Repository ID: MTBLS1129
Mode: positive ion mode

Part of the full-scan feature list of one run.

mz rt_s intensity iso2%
177.957 27 8.5e4 -
214.918 31 9.6e5 -
84.959 31 9.1e5 -
298.042 31 9.9e4 -
316.054 31 3.6e4 -
361.182 33 6.4e4 -
112.050 33 3.4e4 -
113.034 33 3.1e4 -
262.126 33 3.2e4 -
174.992 33 1.4e5 -
219.017 33 1.3e5 -
110.008 33 2.9e4 -
169.037 34 2.2e5 -
237.027 34 3.1e4 -
113.963 34 3.0e4 -
152.002 34 2.9e4 -
204.123 34 3.3e5 -
123.056 34 6.0e5 -
133.031 35 1.2e5 -
150.057 35 4.9e4 -
159.027 36 1.9e5 -
137.047 36 3.0e6 -
220.999 36 1.1e5 -
119.035 36 5.4e4 -
137.318 36 4.5e4 -
153.039 41 2.3e5 -
348.071 41 9.4e4 2
141.958 45 2.8e4 -
202.180 45 6.4e4 -
152.056 50 7.2e4 -
329.027 50 5.7e4 3
269.160 50 4.8e4 -
267.059 51 1.2e5 -
136.076 52 2.4e5 -
165.054 52 1.8e5 -
182.081 52 1.6e5 -
119.048 52 8.6e4 -
123.044 52 9.6e4 -
147.044 52 6.7e4 -
189.007 55 2.8e4 -
132.102 60 6.3e4 -
216.053 60 5.4e4 -
86.096 61 3.4e4 -
214.918 61 1.1e6 -
84.959 61 1.0e6 -
186.923 61 2.4e5 -
344.877 61 2.1e5 -
232.928 61 1.1e5 -
298.043 61 1.1e5 -
316.053 61 4.1e4 -
241.979 61 3.7e4 -
88.952 61 3.1e4 -
326.057 63 4.1e4 -
307.084 63 1.4e5 -
236.070 78 2.8e4 -
110.008 81 3.0e4 -
306.081 88 4.3e4 -
152.058 88 1.8e5 -
559.150 89 2.1e5 3
137.047 89 6.3e5 -
291.070 89 3.4e5 1
353.040 89 3.1e4 -
307.042 90 9.4e4 7
214.918 91 1.1e6 -
84.959 91 9.7e5 -
186.922 91 2.3e5 -
344.877 91 2.0e5 -
298.042 91 1.0e5 -
232.928 91 1.0e5 -
599.085 91 6.6e4 -
279.094 91 6.4e4 -
88.952 91 3.0e4 -
214.090 92 6.7e4 -
143.998 104 1.2e5 -
188.066 107 1.1e5 1
346.035 112 3.1e4 -
152.056 113 3.6e4 -
120.082 114 2.5e6 -
166.086 114 4.7e5 1
103.055 114 4.2e5 -
95.049 114 5.1e4 -
250.038 114 4.9e4 -
118.064 114 4.1e4 -
120.336 114 3.6e4 -
149.060 114 3.0e4 -
320.096 116 1.6e5 1
342.165 118 3.9e4 -
214.918 121 1.1e6 -
84.959 121 9.5e5 -
186.922 121 2.0e5 -
344.877 121 1.9e5 -
232.928 121 1.0e5 -
298.043 121 8.2e4 -
279.094 121 5.6e4 -
316.053 121 3.1e4 -
427.225 122 1.2e5 -
187.099 123 1.1e5 -
390.211 123 5.7e4 -
427.141 125 5.4e4 6
172.073 126 8.6e5 -
128.047 126 1.9e5 -
230.141 127 9.3e4 -
384.116 128 5.5e4 3
347.851 129 3.3e4 -
232.154 133 7.3e4 -
334.160 133 3.0e4 -
446.258 133 2.9e4 5
297.169 133 2.0e5 -
365.213 134 7.6e5 -
517.260 134 9.6e4 4
384.186 134 6.4e4 -
729.413 134 4.6e4 8
630.344 134 3.1e4 6
256.459 134 2.8e4 -
302.195 134 3.0e4 -
586.336 135 3.6e4 -
391.231 136 2.1e5 -
181.072 137 4.5e4 -
261.130 138 8.4e4 -
188.071 140 1.3e6 1
146.060 140 1.9e5 -
118.066 140 9.8e4 -
485.359 140 5.7e4 -
205.097 140 5.0e4 -
170.060 140 4.0e4 -
590.316 141 2.8e4 -
708.361 142 3.0e4 -
143.998 143 6.4e4 -
437.261 144 3.0e4 -
442.561 145 5.4e4 -
305.158 146 7.5e4 -
155.154 147 2.8e4 -
434.876 148 4.5e4 -
651.808 148 2.8e4 -
458.553 149 6.6e4 -
520.243 150 3.6e4 -
214.918 151 1.1e6 -
84.959 151 9.4e5 -
186.923 151 2.1e5 -
232.928 151 1.1e5 -
298.042 151 6.8e4 -
279.094 151 6.1e4 -
523.234 152 1.5e5 -
510.585 152 1.4e6 -
765.373 152 1.9e5 -
392.678 152 1.2e5 -
392.928 152 9.6e4 -
535.884 152 3.0e4 -
518.243 152 2.8e4 -
784.345 152 2.8e4 -
396.872 152 8.3e4 -
195.087 152 4.0e4 -
349.184 153 7.2e4 -
327.202 153 3.0e4 -
547.762 154 8.1e4 -
583.278 156 4.2e4 -
652.809 156 3.1e5 -
448.192 156 7.0e4 -
316.212 157 3.6e5 2
442.592 157 2.8e4 -
383.899 158 3.5e4 -
483.936 158 3.1e4 -
363.207 158 2.8e4 -
725.400 158 2.8e4 -
389.153 159 2.4e5 4
393.208 160 5.2e4 -
388.253 160 3.5e4 -
543.616 161 1.6e5 -
541.285 162 6.0e4 -
417.454 162 3.1e4 -
437.235 165 4.7e4 -
432.281 165 4.5e4 3
599.389 165 3.7e4 7
397.227 167 5.3e4 -
314.069 168 2.2e5 4
476.307 170 4.1e4 -
481.262 170 3.3e4 -
235.181 171 7.6e4 -
307.483 171 4.7e4 -
389.153 172 2.5e5 4
393.204 172 9.4e5 -
393.456 172 7.6e5 -
393.955 172 7.7e4 -
402.690 172 6.7e4 -
474.911 172 5.9e4 -
785.392 172 5.9e4 -
536.582 172 4.6e4 -
523.936 173 4.4e5 -
520.803 173 3.8e5 -
402.940 173 5.4e4 -
360.188 173 3.4e4 -
520.333 175 3.6e4 -
564.319 176 4.3e4 -
448.210 177 7.7e4 -
529.403 178 1.3e6 3
265.206 178 4.7e5 -
529.634 178 5.3e4 -
564.358 178 3.1e4 5
459.482 179 1.3e5 -
459.231 179 1.1e5 -
